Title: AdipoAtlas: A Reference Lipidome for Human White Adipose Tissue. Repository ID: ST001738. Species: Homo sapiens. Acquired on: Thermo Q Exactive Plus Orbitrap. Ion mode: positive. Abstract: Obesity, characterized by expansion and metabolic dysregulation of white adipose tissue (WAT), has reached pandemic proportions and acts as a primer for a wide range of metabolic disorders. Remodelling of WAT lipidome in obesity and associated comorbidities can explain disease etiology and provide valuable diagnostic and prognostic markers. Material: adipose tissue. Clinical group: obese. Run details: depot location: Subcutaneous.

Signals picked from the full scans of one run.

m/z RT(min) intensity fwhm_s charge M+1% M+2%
216.085 12.82 7.8e6 9 - - -
647.512 12.88 2.3e7 11 1 39 8
144.982 12.88 1.0e7 3 - - -
669.494 12.88 7.1e6 10 1 34 -
198.185 12.90 1.4e7 974 - - -
828.544 12.90 9.9e6 9 1 45 -
806.562 12.90 6.5e6 9 1 47 12
100.076 12.91 7.4e6 30 - - -
144.982 13.05 1.0e7 12 - - -
158.027 13.07 1.2e7 5 1 7 5
216.085 13.07 8.2e6 19 - - -
158.027 13.14 1.0e7 2 - - -
100.076 13.18 6.3e6 6 - - -
144.982 13.19 1.0e7 5 - - -
216.085 13.26 8.1e6 5 - - -
144.982 13.27 1.1e7 10 - - -
100.076 13.28 6.4e6 6 - - -
158.027 13.29 1.3e7 11 - - -
666.491 13.33 2.4e7 12 1 41 9
644.509 13.33 1.1e7 9 1 38 9
216.085 13.34 8.4e6 6 - - -
429.373 13.35 3.1e7 11 1 32 4
469.365 13.36 1.2e7 12 1 31 5
100.076 13.38 6.5e6 7 - - -
144.982 13.39 9.9e6 6 - - -
216.085 13.40 8.0e6 3 - - -
158.027 13.45 1.3e7 5 1 7 5
144.982 13.50 9.9e6 4 - - -
158.027 13.54 1.3e7 6 - - -
100.076 13.57 5.8e6 2 - - -
100.076 13.66 6.1e6 11 - - -
144.982 13.72 1.1e7 18 - - -
158.027 13.76 1.3e7 3 - - -
158.027 13.79 1.2e7 2 - - -
100.076 13.84 6.4e6 7 - - -
158.027 13.98 1.4e7 5 - - -
216.085 13.98 9.0e6 35 - - -
214.090 14.07 1.9e8 184 - - -
158.027 14.07 1.3e7 8 - - -
100.076 14.09 5.9e6 4 - - -
100.076 14.13 5.9e6 7 - - -
366.373 14.15 9.0e6 11 1 27 -
158.027 14.16 1.3e7 7 - - -
144.982 14.30 1.0e7 12 - - -
158.027 14.35 1.3e7 7 - - -
100.076 14.36 6.5e6 12 - - -
340.357 14.39 1.1e7 12 1 25 3
482.457 14.41 2.5e7 11 1 35 6
504.439 14.43 2.8e7 13 1 33 6
464.446 14.43 1.4e7 11 1 34 6
214.090 14.43 2.1e8 80 - - -
158.027 14.43 1.4e7 4 1 7 1
216.085 14.43 9.2e6 20 1 12 1
144.982 14.52 9.7e6 12 - - -
158.027 14.54 1.4e7 14 1 6 5
100.076 14.62 5.9e6 4 - - -
675.543 14.63 1.9e7 15 1 41 8
158.027 14.72 1.4e7 6 1 7 -
216.085 14.72 8.4e6 11 - - -
100.076 14.75 5.9e6 2 - - -
701.559 14.85 3.3e7 15 1 43 10
723.540 14.85 1.1e7 11 1 42 9
144.982 14.92 9.3e6 6 - - -
144.982 14.99 9.6e6 7 - - -
484.472 15.02 4.5e7 11 1 33 6
158.027 15.02 1.4e7 9 - - -
144.982 15.04 9.2e6 4 - - -
506.454 15.06 2.6e7 14 1 34 -
429.373 15.11 6.8e6 13 1 29 -
385.346 15.13 6.1e7 11 1 29 4
158.027 15.19 1.3e7 6 1 7 5
730.538 15.27 5.9e6 23 1 46 10
144.982 15.29 9.6e6 13 - - -
158.027 15.32 1.3e7 6 1 6 5
158.027 15.45 1.4e7 3 - - -
144.982 15.50 9.1e6 9 - - -
689.559 15.51 1.0e7 13 1 42 10
100.076 15.53 7.1e6 37 - - -
158.027 15.62 1.4e7 8 - - -
214.090 15.64 2.0e8 8 - - -
216.085 15.64 9.7e6 53 - - -
144.982 15.64 8.7e6 2 - - -
780.553 15.70 1.3e7 14 1 48 -
144.982 15.76 9.4e6 4 - - -
216.085 15.82 9.5e6 19 - - -
158.027 15.86 1.4e7 7 - - -
430.381 15.88 1.8e7 12 - - -
429.373 15.90 8.4e6 12 - - -
554.478 15.90 6.1e6 10 1 37 7
431.388 15.91 1.6e7 8 1 31 5
216.085 16.08 8.7e6 18 - - -
570.547 16.09 1.4e7 8 1 40 7
756.553 16.09 1.2e7 23 1 46 11
369.351 16.10 1.2e7 10 1 33 4
744.553 16.10 8.5e6 8 1 47 10
536.504 16.18 1.0e7 11 - - -
158.027 16.20 1.3e7 5 - - -
703.574 16.23 3.3e8 13 1 43 10
806.569 16.23 3.7e7 12 1 52 13
1406.141 16.23 7.0e6 7 1 91 45
725.556 16.24 6.6e7 11 1 42 9
764.558 16.24 2.2e7 12 1 47 13
184.073 16.24 1.5e7 10 - - -
158.027 16.28 1.4e7 4 - - -
216.085 16.28 8.2e6 3 - - -
184.073 16.31 1.2e7 10 - - -
158.027 16.33 1.3e7 3 - - -
216.085 16.34 9.2e6 4 - - -
738.646 16.35 3.7e7 13 1 44 11
760.628 16.35 5.8e6 12 1 49 10
158.027 16.39 1.4e7 12 - - -
216.085 16.39 9.6e6 3 - - -
706.537 16.44 3.3e7 15 1 43 -
216.085 16.46 8.8e6 4 - - -
754.535 16.51 9.1e6 15 1 41 -
732.553 16.53 1.7e8 12 1 46 11
729.590 16.53 1.7e7 13 1 46 10
782.569 16.53 2.3e8 13 1 50 -
216.085 16.55 9.1e6 3 - - -
808.584 16.60 4.6e7 13 1 49 -
804.550 16.60 1.4e7 13 1 50 -
144.982 16.60 6.3e6 5 - - -
216.085 16.60 9.0e6 2 - - -
810.590 16.62 6.6e6 13 - - -
144.982 16.66 6.6e6 5 - - -
144.982 16.72 5.8e6 7 - - -
556.530 16.72 1.8e7 9 1 41 -
216.085 16.74 9.0e6 10 - - -
760.575 16.77 5.2e7 15 - - -
761.578 16.79 9.1e6 15 - - -
758.569 16.83 4.3e8 15 1 47 -
784.584 16.83 7.9e7 13 1 47 13
780.550 16.83 2.4e7 19 1 45 -
705.590 16.83 1.5e7 11 1 44 11
790.573 16.83 1.1e7 13 1 53 14
144.982 16.92 7.0e6 19 - - -
158.027 16.95 1.4e7 15 - - -
216.085 16.96 9.8e6 14 - - -
158.027 17.02 1.5e7 5 1 6 -
717.590 17.04 5.8e6 10 - - -
690.543 17.08 7.4e6 13 1 45 -
753.613 17.11 2.7e8 12 1 45 11
663.453 17.11 3.3e7 10 1 43 -
752.606 17.11 1.7e7 12 - - -
775.594 17.11 1.6e7 18 1 42 -
556.493 17.11 8.4e6 15 - - -
680.480 17.11 6.0e6 10 1 50 -
158.027 17.12 1.3e7 8 - - -
720.553 17.14 8.1e6 12 1 46 -
717.562 17.14 5.9e6 16 - - -
810.601 17.15 7.2e6 17 - - -
766.574 17.20 1.8e8 13 1 47 12
792.589 17.20 4.2e7 15 1 49 14
716.558 17.20 1.3e7 19 - - -
746.569 17.20 1.1e7 15 1 43 11
144.982 17.23 6.0e6 2 - - -
158.027 17.24 1.5e7 5 - - -
788.556 17.25 1.2e7 17 1 52 12
100.076 17.26 7.6e6 50 - - -
158.027 17.30 1.5e7 6 - - -
582.509 17.30 7.9e6 18 - - -
216.085 17.31 9.2e6 11 - - -
724.527 17.38 2.2e7 10 1 43 12
750.543 17.38 7.8e6 11 1 53 -
158.027 17.39 1.6e7 2 - - -
158.027 17.44 1.5e7 8 1 6 -
742.574 17.47 1.0e8 15 1 48 11
768.590 17.47 5.1e7 13 1 49 13
794.605 17.47 2.6e7 13 1 49 14
608.525 17.47 7.0e6 12 1 43 8
764.556 17.49 1.2e7 15 - - -
538.519 17.49 8.1e6 10 1 37 7
100.076 17.56 8.2e6 4 - - -
144.982 17.57 7.0e6 21 - - -
158.027 17.58 1.4e7 4 - - -
158.027 17.63 1.5e7 9 1 7 -
216.085 17.63 9.7e6 8 - - -
590.512 17.65 9.7e6 7 1 38 8
770.606 17.67 1.2e7 11 1 49 12
834.600 17.67 1.0e7 12 1 53 13
550.519 17.67 1.0e7 10 1 39 8
568.530 17.67 1.0e7 10 1 37 7
216.085 17.70 9.9e6 5 - - -
744.590 17.75 2.3e7 10 1 47 12
731.606 17.77 4.6e7 12 1 42 11
158.027 17.80 1.5e7 8 - - -
216.085 17.83 9.5e6 15 - - -
734.569 17.85 1.2e8 16 1 44 11
760.584 17.88 5.0e8 15 1 47 12
782.566 17.88 1.8e7 24 1 45 11
184.073 17.88 8.0e6 18 1 6 -
100.076 17.89 6.5e6 6 - - -
158.027 17.95 1.4e7 3 - - -
810.600 17.97 1.0e8 13 1 51 -
757.621 17.97 1.0e7 15 1 51 13
100.076 17.98 6.1e6 6 - - -
158.027 18.01 1.6e7 3 - - -
812.606 18.02 1.4e7 13 - - -
158.027 18.05 1.5e7 6 - - -
832.582 18.07 6.5e6 13 1 52 -
